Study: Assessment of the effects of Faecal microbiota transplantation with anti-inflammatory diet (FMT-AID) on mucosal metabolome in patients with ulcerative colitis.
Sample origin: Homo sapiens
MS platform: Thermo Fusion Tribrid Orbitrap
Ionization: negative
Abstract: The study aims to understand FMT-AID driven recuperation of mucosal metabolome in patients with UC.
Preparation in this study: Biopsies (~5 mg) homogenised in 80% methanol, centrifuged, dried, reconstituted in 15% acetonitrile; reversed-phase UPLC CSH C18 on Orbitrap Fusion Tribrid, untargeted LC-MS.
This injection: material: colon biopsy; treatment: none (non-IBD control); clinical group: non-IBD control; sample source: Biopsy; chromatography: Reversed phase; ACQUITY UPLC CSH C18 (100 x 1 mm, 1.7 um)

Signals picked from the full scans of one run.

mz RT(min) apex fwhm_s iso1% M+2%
162.9823 0.29 4.8e3 14 - -
261.8511 0.32 6.6e4 20 - -
260.9164 0.32 4.9e4 23 - -
309.8701 0.32 2.5e4 20 - -
208.9346 0.32 2.5e4 23 - -
328.9038 0.32 2.4e4 21 - -
237.9304 0.32 1.9e4 23 - -
377.8440 0.32 1.3e4 18 - -
116.9429 0.32 1.0e4 12 - -
357.8729 0.32 9.4e3 18 - -
283.9294 0.32 8.3e3 16 - -
262.8513 0.32 8.3e3 16 - -
136.8944 0.32 7.6e3 14 - -
458.8618 0.32 7.5e3 18 - -
340.8597 0.32 6.7e3 16 - -
259.9096 0.32 6.2e3 16 - -
183.9131 0.32 6.0e3 23 - -
123.0279 0.32 5.8e3 12 - -
191.9362 0.32 5.8e3 11 - -
150.9162 0.32 5.7e3 11 - -
181.9319 0.32 5.5e3 16 - -
182.9000 0.32 5.5e3 18 - -
201.9061 0.32 4.9e3 12 - -
146.9232 0.35 9.6e4 11 - -
275.9188 0.35 3.6e4 21 - -
237.9078 0.35 1.6e4 21 - -
348.8593 0.35 1.5e4 21 - -
433.8715 0.35 1.2e4 18 - -
385.8677 0.35 9.6e3 18 - -
117.9357 0.35 8.7e3 20 - -
492.8055 0.35 8.6e3 16 - -
174.8871 0.35 8.5e3 14 - -
97.9593 0.35 7.3e3 23 - -
192.8904 0.35 6.8e3 21 - -
392.8464 0.35 6.5e3 7 - -
301.9183 0.35 6.3e3 18 - -
315.8641 0.35 6.1e3 14 - -
406.8132 0.35 5.8e3 11 - -
378.7787 0.35 5.6e3 11 - -
488.8287 0.38 9.6e3 14 - -
387.8339 0.38 8.5e3 14 - -
184.8897 0.38 7.3e3 20 - -
343.9062 0.38 7.2e3 18 - -
314.8741 0.38 7.2e3 16 - -
385.8738 0.38 6.3e3 20 - -
287.9128 0.38 6.2e3 11 - -
505.8361 0.38 6.2e3 11 - -
286.9122 0.38 6.1e3 18 - -
211.9082 0.38 5.9e3 18 - -
149.0454 0.38 5.8e3 20 - -
114.9339 0.41 9.4e4 23 - -
303.9137 0.41 8.7e4 21 - -
241.8826 0.41 8.4e4 21 - -
352.8538 0.41 7.6e4 20 - -
118.9267 0.41 5.7e4 23 - -
353.8962 0.41 5.4e4 21 - -
184.9159 0.41 4.5e4 21 - -
371.9011 0.41 4.5e4 23 - -
309.8565 0.41 4.3e4 21 - -
356.8307 0.41 3.6e4 20 - -
291.8651 0.41 3.5e4 20 - -
209.9269 0.41 3.0e4 21 - -
101.9336 0.41 2.7e4 20 - -
291.8838 0.41 2.7e4 23 - -
420.8413 0.41 2.7e4 21 - -
311.8336 0.41 2.5e4 18 - -
424.8183 0.41 2.4e4 18 - -
375.8781 0.41 2.4e4 18 - -
145.9235 0.41 2.3e4 18 - -
236.9266 0.41 2.2e4 23 - -
329.8386 0.41 1.7e4 18 - -
311.8520 0.41 1.5e4 20 - -
218.8538 0.41 1.5e4 18 - -
283.9134 0.41 1.5e4 18 - -
403.8787 0.41 1.4e4 14 - -
287.9056 0.41 8.4e3 20 - -
455.8213 0.41 8.3e3 12 - -
158.8930 0.41 7.4e3 21 - -
306.8592 0.41 7.3e3 18 - -
235.9332 0.41 7.0e3 18 - -
236.8780 0.41 6.9e3 16 - -
161.9256 0.41 6.4e3 18 - -
239.8873 0.41 5.7e3 14 - -
486.7887 0.41 5.6e3 14 - -
225.1133 0.41 5.2e3 20 - -
207.8367 0.41 4.4e3 16 - -
160.9354 0.44 5.0e4 14 - -
134.8945 0.44 4.5e4 18 - -
246.8866 0.44 3.8e4 23 - -
116.9208 0.44 3.0e4 20 - -
322.8869 0.44 2.6e4 25 - -
289.8855 0.44 2.4e4 21 - -
136.8917 0.44 1.4e4 18 - -
142.9289 0.44 1.1e4 14 - -
159.9390 0.44 1.0e4 14 - -
324.8825 0.44 1.0e4 20 - -
116.9315 0.44 1.0e4 12 - -
350.8584 0.44 1.0e4 16 - -
267.8481 0.44 9.7e3 21 - -
278.8534 0.44 8.2e3 16 - -
259.8561 0.44 7.1e3 18 - -
275.8799 0.47 4.3e4 23 - -
365.8839 0.47 4.1e4 23 - -
91.0134 0.47 3.5e4 28 - -
229.8743 0.47 3.5e4 21 - -
215.8685 0.47 2.9e4 21 - -
91.0058 0.47 2.1e4 11 - -
130.9441 0.47 2.0e4 23 - -
217.8656 0.47 1.9e4 21 - -
277.8769 0.47 1.7e4 11 - -
113.9261 0.47 1.5e4 18 - -
219.8454 0.47 1.1e4 20 - -
98.9390 0.47 1.1e4 18 - -
304.9141 0.50 8.1e4 9 - -
197.9024 0.50 5.4e4 18 - -
227.8944 0.50 3.4e4 16 - -
135.9018 0.50 2.4e4 7 - -
89.0338 0.50 1.2e4 20 - -
174.9515 0.50 6.8e3 12 - -
470.9043 0.52 9.4e4 5 - -
114.9885 0.52 7.8e4 7 - -
102.9885 0.52 7.2e4 7 - -
341.9468 0.52 7.0e4 9 - -
128.9588 0.52 6.7e4 7 - -
264.9273 0.52 6.1e4 9 - -
91.0052 0.52 3.6e4 18 - -
150.9828 0.52 1.0e4 27 - -
174.9605 0.52 8.9e3 28 - -
258.9176 0.55 9.0e4 7 - -
173.0067 0.58 7.6e4 7 - -
157.0117 0.58 5.2e4 7 - -
114.0195 0.67 9.2e4 9 - -
116.9999 0.70 8.7e4 7 - -
163.0054 0.70 8.6e4 5 - -
203.0347 0.70 7.4e4 7 - -
124.0043 0.70 6.5e4 7 - -
190.9983 0.70 5.3e4 9 - -
258.0387 0.70 5.3e4 18 - -
400.0416 0.73 9.2e4 7 - -
174.0883 0.73 7.4e4 7 - -
131.0349 0.73 6.7e4 11 - -
203.9461 0.73 6.3e4 9 - -
209.0667 0.73 5.1e4 12 - -
279.0338 0.76 9.8e4 7 - -
85.0293 0.76 9.7e4 16 - -
161.0256 0.76 8.0e4 11 - -
159.0106 0.76 7.6e4 12 - -
309.0633 0.76 7.4e4 7 - -
541.1183 0.79 9.8e4 7 - -
260.0889 0.79 9.1e4 5 - -
96.9867 0.79 8.1e4 18 - -
304.9642 0.79 7.6e4 7 - -
157.0086 0.79 5.8e4 5 - -
303.0490 0.79 5.0e4 7 - -
253.0504 0.79 3.0e4 14 - -
149.0454 0.82 6.4e4 14 - -
551.1472 0.82 4.9e4 7 - -
533.1363 0.82 4.8e4 7 - -
344.0756 0.85 9.3e4 12 - -
99.0086 0.85 8.8e4 18 - -
537.0632 0.85 8.2e4 7 - -
365.0493 0.85 5.8e4 11 - -
289.0701 0.85 5.8e4 7 - -
713.2003 0.85 5.7e4 7 - -
527.1024 0.85 4.1e4 7 - -
173.0092 0.85 3.4e4 7 - -
103.0035 0.85 2.9e4 14 - -
223.0461 0.85 2.5e4 9 - -
205.0355 0.85 2.2e4 9 - -
199.0068 0.85 2.1e4 41 - -
257.8114 0.88 9.4e4 41 - -
383.0471 0.88 7.4e4 9 - -
861.1705 0.88 6.9e4 9 - -
259.0685 0.88 6.4e4 14 - -
161.0627 0.88 4.9e4 14 - -
379.0286 0.88 4.9e4 7 - -
441.0697 0.88 4.4e4 5 - -
390.0811 0.88 3.4e4 12 - -
500.1264 0.88 3.4e4 9 - -
467.0809 0.88 2.9e4 9 - -
346.0728 0.88 2.7e4 12 - -
245.0072 0.88 2.7e4 9 - -
439.0498 0.88 2.6e4 9 - -
134.8971 0.88 2.2e4 9 - -
417.0203 0.88 1.8e4 14 - -
261.0730 0.88 1.5e4 7 - -
259.8083 0.91 8.2e4 41 - -
508.1075 0.91 7.9e4 12 - -
98.9737 0.91 7.0e4 23 - -
617.0298 0.91 6.6e4 12 - -
96.9714 0.91 6.4e4 5 - -
231.0277 0.91 6.2e4 25 - -
361.0181 0.91 5.7e4 7 - -
314.9056 0.91 4.7e4 12 - -
167.8367 0.91 4.2e4 14 - -
438.9817 0.91 3.9e4 12 - -
319.0436 0.91 3.7e4 21 - -
169.8335 0.91 3.5e4 11 - -
250.9728 0.91 3.4e4 16 - -
406.0667 0.91 3.0e4 9 - -
